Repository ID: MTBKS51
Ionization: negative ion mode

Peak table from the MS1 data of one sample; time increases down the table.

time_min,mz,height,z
17.12,568.962,3.1e1,-
17.12,299.251,2.0e1,-
17.12,926.210,2.0e1,-
17.12,611.420,1.3e1,-
17.13,777.533,1.3e1,-
17.13,433.333,8.1e0,-
17.14,178.848,1.3e1,-
17.14,806.609,1.2e1,-
17.14,947.194,7.1e0,-
17.15,132.904,2.2e1,-
17.15,219.826,1.3e1,-
17.15,739.536,7.1e0,-
17.16,437.335,4.9e1,-
17.16,125.929,1.8e1,-
17.16,138.895,1.1e1,-
17.16,573.183,1.0e1,-
17.17,483.332,5.1e1,-
17.17,113.926,4.3e1,-
17.17,235.814,2.2e1,-
17.17,132.866,1.8e1,-
17.17,441.255,1.3e1,-
17.17,581.256,1.0e1,-
17.17,638.152,1.0e1,-
17.17,236.818,3.0e1,-
17.17,150.889,1.7e1,-
17.17,692.543,1.6e1,-
17.18,467.323,4.5e1,-
17.18,473.245,1.2e1,-
17.18,700.488,1.2e1,-
17.18,132.991,1.0e1,-
17.18,668.506,8.1e0,-
17.19,485.279,4.0e1,-
17.19,184.861,1.8e1,-
17.19,454.372,1.3e1,-
17.20,527.447,2.7e1,-
17.20,222.837,1.3e1,-
17.20,917.677,1.3e1,-
17.21,437.341,4.2e1,-
17.21,264.164,1.7e1,-
17.21,625.483,1.4e1,-
17.21,237.817,1.4e1,-
17.22,277.142,1.5e1,-
17.22,265.148,1.3e1,-
17.23,425.099,1.8e1,-
17.23,915.675,1.7e1,-
17.23,569.442,1.5e1,-
17.23,505.199,8.1e0,-
17.23,395.252,2.0e1,-
17.23,806.627,1.5e1,-
17.24,709.556,2.4e1,-
17.24,698.492,1.8e1,-
17.24,368.970,1.3e1,-
17.24,197.807,1.1e1,-
17.26,692.529,1.7e1,-
17.26,235.819,1.6e1,-
17.26,493.334,1.2e1,-
17.26,916.690,1.0e1,-
17.27,125.924,1.4e1,-
17.28,263.159,3.7e1,-
17.28,137.889,1.9e1,-
17.28,661.463,1.1e1,-
17.28,202.864,1.0e1,-
17.28,925.226,3.9e1,-
17.29,466.332,4.5e1,-
17.29,518.971,1.4e1,-
17.30,638.136,1.2e1,-
17.30,817.517,9.1e0,-
17.31,714.168,2.0e1,-
17.32,220.818,1.9e1,-
17.32,326.185,1.8e1,-
17.32,645.530,1.8e1,-
17.32,160.841,1.3e1,-
17.33,144.924,5.6e1,-
17.33,137.893,2.2e1,-
17.34,218.821,4.0e1,-
17.34,201.860,3.5e1,-
17.34,655.439,2.5e1,-
17.34,132.897,2.4e1,-
17.34,790.178,9.1e0,-
17.34,160.917,8.1e0,-
17.34,1133.851,6.1e0,-
17.35,926.232,2.6e1,-
17.35,568.962,2.1e1,-
17.35,806.601,2.1e1,-
17.35,125.926,1.0e1,-
17.36,919.678,1.5e1,-
17.36,438.342,1.3e1,-
17.36,903.651,8.1e0,-
17.37,135.896,4.4e1,-
17.37,685.516,1.7e1,-
17.38,699.496,6.7e1,-
17.38,182.989,2.1e1,-
17.38,759.589,9.2e0,-
17.39,805.605,3.1e1,-
17.39,117.925,5.3e1,-
17.39,150.887,1.7e1,-
17.39,889.617,9.3e0,-
17.40,178.844,1.0e1,-
17.40,176.844,7.1e0,-
17.40,152.887,6.6e0,-
17.41,220.820,1.6e1,-
17.41,917.637,1.4e1,-
17.41,102.933,1.3e1,-
17.41,145.922,7.1e0,-
17.42,153.873,6.1e0,-
17.43,135.894,4.7e1,-
17.43,437.337,3.3e1,-
17.43,518.967,2.1e1,-
17.43,277.135,1.1e1,-
17.43,198.863,1.0e1,-
17.44,218.824,3.3e1,-
17.44,763.575,2.2e1,-
17.45,667.507,4.6e1,-
17.45,683.490,3.7e1,-
17.45,263.164,3.5e1,-
17.45,805.589,2.6e1,-
17.45,339.194,2.2e1,-
17.45,655.439,1.6e1,-
17.45,887.671,8.1e0,-
17.45,234.815,5.3e1,-
17.45,118.899,3.9e1,-
17.45,682.521,1.5e1,-
17.45,524.323,1.0e1,-
17.46,667.518,3.7e1,-
17.46,132.901,3.2e1,-
17.46,201.855,3.2e1,-
17.46,926.216,2.2e1,-
17.46,120.899,1.4e1,-
17.47,263.160,3.0e1,-
17.47,572.424,2.0e1,-
17.47,712.491,1.2e1,-
17.48,691.524,3.4e1,-
17.48,820.527,3.0e1,-
17.48,495.317,2.0e1,-
17.48,714.175,1.7e1,-
17.48,435.297,1.2e1,-
17.48,160.850,8.8e0,-
17.49,485.281,4.1e1,-
17.49,917.655,2.3e1,1
17.49,637.162,1.9e1,-
17.49,693.515,1.4e1,-
17.49,493.350,1.2e1,-
17.49,138.893,6.3e0,-
17.50,236.816,2.4e1,-
17.50,777.488,9.1e0,-
17.50,195.809,1.4e1,-
17.50,219.823,1.3e1,-
17.50,429.301,7.1e0,-
17.52,713.168,3.8e1,3
17.52,182.990,2.1e1,-
17.52,573.168,1.8e1,-
17.52,125.930,1.5e1,-
17.52,463.230,9.1e0,-
17.53,218.824,3.5e1,-
17.53,885.671,2.0e1,-
17.53,638.150,1.1e1,-
17.54,234.818,6.7e1,-
17.54,695.537,4.5e1,-
17.54,293.178,4.3e1,-
17.54,277.144,2.0e1,-
17.54,220.823,1.7e1,-
17.54,102.933,1.3e1,-
17.55,1001.242,1.2e1,-
17.55,889.651,1.1e1,-
17.56,135.892,4.8e1,-
17.56,482.328,2.3e1,-
17.56,101.931,5.1e1,-
17.56,437.338,2.3e1,-
17.56,120.891,1.2e1,-
17.58,700.489,1.7e1,-
17.58,730.517,1.2e1,-
17.59,168.989,1.5e1,-
17.60,214.830,5.7e1,-
17.60,117.925,5.6e1,-
17.60,685.512,5.5e1,1
17.60,887.653,1.6e1,-
17.60,222.849,1.3e1,-
17.61,223.799,6.9e1,-
17.61,214.834,6.6e1,-
17.61,125.900,5.8e1,-
17.61,127.898,1.4e1,-
17.61,102.930,1.3e1,-
17.61,323.190,9.1e0,-
17.62,132.867,7.0e1,-
17.62,473.259,2.8e1,-
17.62,466.343,2.7e1,-
17.62,753.473,1.1e1,-
17.62,349.237,1.0e1,-
17.62,264.162,1.0e1,-
17.63,339.197,2.6e1,-
17.64,685.483,2.6e1,-
17.65,686.523,1.5e1,-
17.65,120.900,1.0e1,-
17.65,441.237,9.1e0,-
17.66,473.259,2.8e1,-
17.66,805.605,2.5e1,1
17.66,568.966,1.3e1,-
17.66,141.925,9.3e0,-
17.67,407.266,3.0e1,-
17.67,214.827,2.1e1,-
